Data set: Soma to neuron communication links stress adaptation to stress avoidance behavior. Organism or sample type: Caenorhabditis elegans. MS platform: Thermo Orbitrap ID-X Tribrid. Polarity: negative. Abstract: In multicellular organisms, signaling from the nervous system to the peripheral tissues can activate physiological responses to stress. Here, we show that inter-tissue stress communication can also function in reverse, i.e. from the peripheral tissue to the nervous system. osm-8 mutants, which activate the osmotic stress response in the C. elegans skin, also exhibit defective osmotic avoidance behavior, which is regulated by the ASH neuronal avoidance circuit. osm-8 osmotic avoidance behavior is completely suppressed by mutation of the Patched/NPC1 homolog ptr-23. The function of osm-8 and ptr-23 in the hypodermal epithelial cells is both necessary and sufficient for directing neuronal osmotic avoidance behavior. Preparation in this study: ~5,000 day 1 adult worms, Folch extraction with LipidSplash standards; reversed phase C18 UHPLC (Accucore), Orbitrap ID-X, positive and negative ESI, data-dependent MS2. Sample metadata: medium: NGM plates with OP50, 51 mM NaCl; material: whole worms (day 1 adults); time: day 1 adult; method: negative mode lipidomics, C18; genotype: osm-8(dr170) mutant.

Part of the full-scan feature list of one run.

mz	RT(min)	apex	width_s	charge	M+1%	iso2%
1016.8032	19.90	8.8e4	11	1	77	-
367.0384	19.90	5.3e4	149	-	-	-
776.0110	19.92	3.9e4	9	-	-	-
996.7984	19.95	1.8e5	17	1	70	27
798.7184	19.95	7.8e4	9	-	-	-
265.1479	19.95	4.5e4	84	-	-	-
595.5417	19.97	4.6e4	58	-	-	-
529.4623	19.97	3.8e4	84	-	-	-
1034.8136	20.00	5.6e4	12	-	-	-
285.0355	20.00	4.4e4	91	-	-	-
1008.8348	20.02	1.9e5	6	1	59	-
389.2911	20.02	1.0e5	118	-	-	-
391.2883	20.02	8.6e4	76	-	-	-
299.2015	20.02	7.8e4	106	-	-	-
982.8183	20.05	1.7e5	11	1	80	24
657.5314	20.10	7.5e4	6	-	-	-
966.7876	20.10	5.2e4	8	-	-	-
777.5909	20.10	4.9e4	40	-	-	-
521.5299	20.12	9.2e4	12	1	33	-
385.3140	20.12	9.2e4	81	-	-	-
311.1685	20.12	3.6e4	94	-	-	-
507.5143	20.15	2.7e5	6	1	31	-
701.5935	20.15	9.3e4	43	-	-	-
447.2701	20.15	4.5e4	126	-	-	-
968.8034	20.18	8.7e4	9	1	74	-
314.0776	20.18	5.1e4	42	-	-	-
450.1976	20.18	4.1e4	37	-	-	-
437.2388	20.18	4.0e4	84	-	-	-
473.2176	20.18	3.9e4	85	-	-	-
325.1842	20.18	3.8e4	107	-	-	-
376.1691	20.18	3.7e4	14	-	-	-
1010.8138	20.20	2.3e5	8	1	70	31
463.3454	20.20	5.2e4	103	-	-	-
371.2436	20.20	4.3e4	140	-	-	-
339.3265	20.20	4.0e4	64	-	-	-
613.5593	20.20	3.8e4	62	-	-	-
285.2711	20.23	1.5e5	82	-	-	-
1018.8193	20.23	1.0e5	8	1	67	-
283.2540	20.23	5.8e4	64	-	-	-
974.7071	20.23	4.9e4	12	-	-	-
